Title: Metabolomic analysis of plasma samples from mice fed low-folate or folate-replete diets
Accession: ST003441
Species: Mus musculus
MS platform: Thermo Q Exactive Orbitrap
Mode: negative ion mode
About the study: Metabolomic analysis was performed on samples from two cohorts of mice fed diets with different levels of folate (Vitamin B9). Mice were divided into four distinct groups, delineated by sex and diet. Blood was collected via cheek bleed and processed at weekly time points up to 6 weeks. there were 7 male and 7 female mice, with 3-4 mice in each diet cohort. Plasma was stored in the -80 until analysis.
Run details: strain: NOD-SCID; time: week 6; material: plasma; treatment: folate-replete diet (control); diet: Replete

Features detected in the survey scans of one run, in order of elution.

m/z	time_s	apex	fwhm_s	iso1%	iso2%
298.167	133	2.2e5	5	-	-
171.050	133	1.9e5	10	-	-
575.571	133	1.4e5	6	-	-
170.083	133	1.3e5	12	-	-
491.339	133	1.1e5	5	-	-
909.468	133	1.1e5	12	71	-
277.112	133	1.1e5	8	-	-
261.135	133	1.1e5	8	-	-
619.554	133	9.4e4	7	-	-
289.166	133	5.1e4	8	-	-
202.109	134	2.3e5	15	-	-
429.178	134	1.1e5	7	-	-
217.109	134	6.9e4	20	-	-
243.161	135	3.2e5	13	-	-
321.148	135	1.8e5	12	-	-
182.046	135	1.6e5	14	-	-
400.199	135	1.6e5	7	-	-
167.035	135	1.3e5	10	-	-
328.123	135	1.2e5	8	-	-
164.072	135	7.1e4	12	-	-
140.072	135	6.7e4	16	-	-
121.077	135	5.7e4	13	-	-
559.476	135	5.3e4	6	-	-
295.131	136	3.3e5	13	17	-
226.018	136	1.4e5	8	-	-
286.049	136	6.9e4	9	-	-
138.056	136	5.0e4	16	-	-
111.045	136	3.5e4	18	-	-
131.060	137	6.4e4	14	-	-
833.523	137	4.8e4	11	-	-
125.900	138	1.6e5	19	-	-
116.929	138	1.4e5	69	-	-
238.065	138	5.7e4	15	-	-
277.130	138	4.3e4	19	-	-
236.049	140	3.0e5	35	14	-
208.065	140	1.1e5	12	-	-
232.024	140	1.0e5	14	-	-
248.974	140	8.9e4	209	-	-
797.446	140	4.7e4	11	-	-
226.109	140	3.6e4	20	-	-
249.136	140	3.6e4	12	-	-
105.056	141	5.7e4	19	-	-
390.054	141	5.3e4	11	-	-
586.084	141	4.0e4	6	-	-
132.046	141	3.8e4	5	-	-
146.025	142	2.2e5	11	-	-
199.007	142	1.4e5	14	-	-
112.986	142	4.4e4	12	-	-
213.964	142	3.3e4	6	-	-
203.002	143	2.6e5	9	-	-
238.046	143	9.2e4	38	-	-
79.957	143	8.1e4	8	-	-
92.984	144	7.5e4	31	-	-
164.036	144	4.1e4	6	-	-
128.072	144	3.6e4	65	-	-
832.576	145	5.3e4	31	-	-
586.117	147	1.1e5	11	31	39
469.130	147	3.9e4	9	-	-
241.977	147	3.4e4	5	-	-
76.970	148	3.9e5	7	-	-
173.991	148	2.8e5	9	-	-
173.000	148	2.4e5	9	-	-
79.957	148	1.7e5	7	-	-
149.001	148	1.6e5	12	-	-
137.025	148	1.2e5	14	-	-
172.933	148	9.7e4	8	-	-
94.069	148	5.0e4	9	-	-
806.330	148	3.8e4	6	-	-
172.984	149	2.9e5	11	-	-
172.998	149	1.9e5	9	-	-
173.052	149	1.0e5	9	-	-
173.002	149	8.5e4	8	-	-
172.980	149	5.8e4	8	-	-
788.551	149	3.5e4	7	-	-
125.900	150	1.2e5	9	-	-
167.083	150	9.4e4	15	-	-
172.930	150	7.7e4	7	-	-
149.010	150	4.0e4	52	-	-
214.073	150	3.9e4	8	-	-
888.571	151	3.6e4	92	-	-
823.585	151	3.3e4	22	-	-
227.998	152	6.7e4	12	-	-
171.013	154	1.3e5	14	-	-
181.087	154	6.7e4	35	-	-
125.061	154	5.6e4	41	-	-
147.045	154	5.4e4	22	-	-
152.072	154	3.4e4	170	-	-
250.065	155	1.2e5	31	20	32
74.025	155	1.2e5	31	-	-
74.991	155	1.1e5	14	-	-
224.023	155	9.8e4	31	-	-
92.022	155	7.1e4	15	-	-
217.996	155	5.9e4	6	-	-
180.034	155	4.4e4	14	-	-
187.062	156	9.6e4	28	-	-
130.088	156	9.3e4	36	-	-
93.001	156	4.5e4	21	-	-
112.041	157	1.3e5	32	-	-
212.003	157	6.5e4	9	-	-
157.034	157	4.2e4	28	-	-
202.018	158	1.3e5	9	-	-
766.544	160	4.8e4	45	-	-
243.180	160	3.5e4	11	-	-
143.035	161	2.2e5	35	-	-
125.900	161	1.3e5	11	-	-
220.065	161	6.7e4	27	-	-
515.289	161	3.6e4	8	-	-
402.104	161	3.6e4	17	-	-
253.018	162	2.4e5	11	14	-
859.538	162	3.3e4	88	-	-
181.992	163	1.1e5	9	-	-
248.006	163	5.5e4	9	-	-
200.130	163	4.2e4	24	-	-
173.082	163	4.1e4	51	-	-
269.213	163	3.8e4	84	-	-
311.170	163	3.8e4	82	-	-
291.125	163	3.7e4	6	-	-
128.085	163	3.7e4	11	-	-
119.050	163	3.6e4	19	-	-
98.025	164	1.8e5	15	-	-
148.041	164	9.9e4	11	-	-
203.083	164	9.3e4	18	-	-
233.094	164	4.0e4	18	-	-
194.906	165	2.0e5	93	-	-
195.906	165	3.8e4	41	-	-
173.987	167	6.9e4	9	-	-
94.069	167	3.4e4	87	-	-
366.033	168	1.2e5	22	16	-
273.092	168	3.9e4	32	-	-
273.066	168	3.6e4	17	-	-
125.900	169	1.2e5	31	-	-
277.003	169	9.8e4	9	-	-
281.151	169	4.4e4	51	-	-
111.045	169	3.4e4	175	-	-
241.120	170	7.0e4	37	-	-
226.018	170	6.6e4	12	-	-
242.013	170	3.4e4	8	-	-
183.078	171	6.3e4	14	-	-
272.884	171	6.0e4	43	-	-
194.050	173	7.5e4	19	-	-
127.052	173	3.3e4	94	-	-
178.966	174	8.5e4	8	-	-
204.982	174	6.1e4	9	-	-
376.038	174	5.9e4	27	-	-
205.109	174	4.2e4	44	-	-
226.120	174	3.8e4	17	-	-
141.056	174	3.3e4	78	-	-
219.172	175	4.0e4	30	-	-
233.104	176	5.3e4	42	-	-
127.040	176	5.3e4	59	-	-
173.072	176	3.7e4	36	-	-
221.183	176	3.7e4	44	-	-
357.084	176	3.5e4	34	-	-
167.035	177	4.0e5	11	7	-
341.125	177	4.4e4	26	-	-
279.996	178	1.9e5	11	-	-
102.064	178	6.7e4	24	-	-
215.998	178	4.4e4	8	-	-
91.055	178	3.7e4	13	-	-
156.067	180	1.5e5	26	-	-
337.040	180	1.0e5	17	-	-
249.089	180	7.3e4	24	-	-
133.087	180	6.9e4	83	-	-
125.025	180	6.1e4	23	-	-
400.199	180	4.5e4	15	-	-
580.054	180	4.2e4	25	-	-
121.041	181	4.2e5	11	-	-
178.051	181	2.2e5	19	12	-
619.554	181	4.2e4	42	-	-
429.178	181	3.9e4	9	-	-
502.076	181	3.7e4	34	-	-
201.114	182	1.2e5	27	-	-
275.097	182	9.4e4	39	-	-
572.068	182	7.0e4	17	-	-
241.084	182	6.6e4	14	-	-
328.123	182	5.8e4	14	-	-
462.247	182	4.6e4	14	-	-
244.029	183	2.1e5	11	-	-
188.036	183	1.7e5	15	-	-
188.093	183	1.5e5	25	-	-
431.113	183	1.2e5	36	-	-
301.112	183	7.8e4	21	-	-
263.104	184	4.3e4	23	-	-
909.970	184	3.9e4	33	-	-
115.077	186	3.4e5	339	-	-
144.046	186	1.5e5	20	-	-
149.028	186	7.2e4	15	-	-
192.982	187	5.6e4	10	-	-
99.045	187	5.0e4	52	-	-
198.069	187	4.7e4	15	-	-
342.114	187	4.5e4	40	-	-
247.119	187	3.7e4	32	-	-
429.116	188	4.1e5	38	-	-
138.020	188	2.3e5	18	-	-
263.060	188	1.1e5	20	-	-
156.997	188	1.0e5	10	-	-
153.067	188	3.6e4	92	-	-
246.008	189	5.2e4	10	-	-
169.051	189	4.9e4	23	-	-
196.008	189	4.9e4	8	-	-
419.059	190	5.4e4	17	-	-
159.067	190	5.2e4	115	-	-
319.141	190	3.9e4	33	-	-
265.120	190	3.9e4	21	-	-
130.066	192	5.3e4	14	-	-
260.151	192	3.7e4	32	-	-
299.007	192	3.6e4	11	-	-
450.095	192	3.3e4	32	-	-
602.079	193	1.9e5	26	28	40
151.052	193	1.7e5	13	-	-
218.046	193	1.2e5	14	-	-
321.148	193	1.2e5	24	-	-
633.333	193	1.1e5	62	-	-
134.047	193	8.3e4	20	-	-
156.046	193	6.6e4	15	-	-
146.061	193	5.1e4	15	-	-
619.053	193	4.7e4	23	-	-
148.044	193	4.0e4	35	-	-
200.174	193	3.4e4	152	-	-
259.046	194	1.3e5	13	-	-
107.934	194	1.2e5	113	-	-
136.863	194	1.1e5	27	-	-
195.034	194	6.5e4	21	-	-
124.041	194	6.0e4	17	-	-
187.117	194	3.8e4	29	-	-
125.900	195	1.3e5	23	-	-
188.072	195	1.0e5	15	-	-
253.145	196	1.6e5	45	18	-
224.049	196	1.0e5	30	-	-
114.936	197	3.5e5	113	-	-
632.329	197	3.4e5	61	-	-
205.868	197	3.5e4	63	-	-
174.078	197	3.4e4	23	-	-
186.114	199	3.6e5	29	-	-
113.036	199	7.0e4	18	-	-
131.035	199	6.9e4	25	-	-
222.033	199	5.5e4	26	-	-
203.869	199	3.5e4	65	-	-
229.039	200	6.6e4	14	-	-
501.038	200	5.8e4	25	-	-
176.039	201	3.4e5	20	-	-
99.009	201	1.8e5	19	-	-
204.982	201	1.7e5	11	-	-
367.162	201	1.1e5	36	19	-
902.459	201	4.6e4	68	-	-
126.056	201	4.3e4	105	-	-
281.140	201	4.3e4	45	-	-
226.046	201	3.8e4	30	-	-
145.087	201	3.7e4	75	-	-
152.987	201	3.4e4	8	-	-
101.025	202	1.4e5	19	-	-
227.104	202	6.0e4	33	-	-
188.003	203	7.0e4	10	-	-
186.078	203	4.5e4	31	-	-
158.062	203	3.9e4	26	-	-
144.067	205	4.1e5	24	-	-
135.945	205	4.3e4	197	-	-
376.017	207	2.5e5	16	17	-
174.056	207	8.8e4	16	-	-
233.013	207	7.6e4	11	-	-
188.057	207	4.7e4	26	-	-
413.140	207	4.0e4	13	-	-
376.935	207	3.8e4	8	-	-
298.957	207	3.5e4	7	-	-
96.960	208	6.6e4	11	-	-
224.034	209	4.2e4	12	-	-
231.078	211	1.1e5	19	-	-
158.119	212	2.0e5	22	-	-
145.051	212	7.9e4	36	-	-
401.158	213	1.8e5	37	-	-
104.072	213	6.7e4	14	-	-
210.089	213	5.1e4	22	-	-
139.077	214	8.8e4	16	-	-
326.108	214	4.7e4	51	-	-
430.127	214	3.5e4	10	-	-
343.163	215	1.6e5	33	-	-
237.092	215	4.8e4	38	-	-
186.057	215	4.3e4	16	-	-
282.984	215	4.1e4	14	-	-
261.088	218	8.2e4	23	-	-
297.146	218	4.7e4	29	-	-
284.089	218	4.5e4	17	-	-
220.977	218	3.7e4	10	-	-
133.051	218	3.7e4	17	-	-
139.007	219	3.5e5	88	-	-
411.124	219	3.1e5	37	-	-
180.034	219	2.3e5	17	-	-
137.036	219	1.3e5	18	-	-
255.089	219	1.0e5	24	-	-
193.062	219	6.8e4	19	-	-
227.068	219	4.7e4	14	-	-
188.940	219	3.4e4	80	-	-
219.172	220	4.1e4	42	-	-
162.961	221	4.4e4	72	-	-
251.104	223	5.9e4	33	-	-
425.103	224	1.5e5	32	-	-
291.091	224	7.0e4	65	-	-
429.081	224	4.5e4	31	-	-
264.001	224	4.3e4	13	-	-
416.094	225	7.2e4	31	-	-
114.020	225	3.5e4	94	-	-
147.067	226	1.6e5	27	-	-
203.002	226	1.3e5	10	-	-
335.136	226	7.4e4	30	-	-
227.998	227	2.7e5	13	10	-
203.998	227	1.4e5	13	-	-
233.013	227	8.2e4	11	-	-
412.128	227	6.6e4	35	-	-
220.066	227	5.7e4	18	-	-
400.210	227	4.4e4	45	-	-
414.097	229	1.9e5	31	22	-
125.900	229	1.2e5	32	-	-
411.091	229	4.6e4	28	-	-
177.023	230	1.0e5	18	-	-
238.076	230	5.8e4	20	-	-
138.056	230	3.8e4	36	-	-
229.120	231	1.2e5	32	-	-
191.083	231	5.4e4	19	-	-
210.045	231	5.1e4	14	-	-
243.124	231	3.7e4	43	-	-
200.003	232	4.7e4	14	-	-
261.044	235	3.8e5	20	-	-
79.957	235	1.4e5	8	-	-
378.033	235	4.3e4	12	-	-
257.140	235	4.0e4	48	-	-
202.019	237	5.9e4	10	-	-
164.036	237	3.6e4	13	-	-
195.034	238	4.4e4	21	-	-
226.049	239	5.5e4	13	-	-
262.048	239	4.8e4	20	-	-
472.140	240	6.0e4	17	-	-
251.079	240	3.9e4	17	-	-
167.054	240	3.7e4	172	-	-
385.968	242	8.9e4	15	-	-
158.061	242	5.2e4	17	-	-
309.901	242	3.8e4	11	-	-
446.995	243	4.0e5	9	19	-
233.985	243	2.6e5	13	11	7
401.047	243	5.2e4	13	-	-
483.066	243	4.2e4	7	-	-
463.946	244	1.9e5	17	20	-
423.091	244	1.8e5	14	17	-
132.045	244	1.6e5	15	-	-
273.977	244	8.7e4	14	-	-
462.969	244	7.2e4	8	-	-
507.952	244	7.0e4	12	-	-
252.088	244	6.9e4	28	-	-
131.038	244	4.6e4	15	-	-
136.041	244	3.9e4	20	-	-
186.056	244	3.4e4	14	-	-
309.102	245	6.1e4	44	-	-
249.959	245	6.0e4	13	-	-
440.873	245	4.7e4	94	-	-
613.222	245	4.6e4	13	-	-
116.051	245	4.1e4	12	-	-
90.954	245	3.8e4	14	-	-
211.995	246	3.5e5	15	-	-
211.986	246	7.1e4	15	-	-
337.899	246	5.0e4	95	-	-
212.016	248	1.1e5	15	-	-
211.923	248	8.9e4	12	-	-
213.186	248	5.0e4	91	-	-
489.942	248	4.1e4	12	-	-
172.098	248	3.7e4	31	-	-
159.030	248	3.3e4	25	-	-
222.078	249	3.3e5	25	14	-
125.900	249	1.3e5	15	-	-
132.057	249	5.1e4	48	-	-
107.050	250	1.4e5	21	-	-
148.906	250	7.9e4	6	-	-
258.921	251	2.9e5	214	-	-
220.937	251	7.8e4	141	-	-
136.992	251	7.0e4	27	-	-
619.553	251	6.7e4	6	-	-
134.973	251	3.6e4	125	-	-
165.056	252	1.0e5	19	-	-
104.044	253	2.8e5	19	16	-
188.093	253	1.5e5	32	-	-
353.001	253	8.8e4	13	-	-
271.130	253	5.7e4	17	-	-
103.036	253	4.5e4	12	-	-
90.954	253	3.8e4	15	-	-
311.169	253	3.3e4	58	-	-
259.130	255	9.3e4	20	-	-
225.089	255	6.9e4	19	-	-
197.958	255	5.3e4	186	-	-
94.983	256	8.1e4	5	-	-
164.987	256	5.8e4	13	-	-
195.114	256	5.7e4	30	-	-
295.229	256	3.4e4	136	-	-
131.072	257	1.7e5	33	-	-
178.881	257	1.7e5	13	-	-
180.879	257	8.0e4	11	-	-
284.992	258	6.5e4	15	-	-
139.007	259	3.4e5	13	-	-
198.955	259	2.0e5	261	-	-
103.037	259	4.0e4	11	-	-
453.200	261	8.9e4	29	-	-
112.041	262	2.0e5	23	-	-
215.074	262	7.0e4	6	-	-
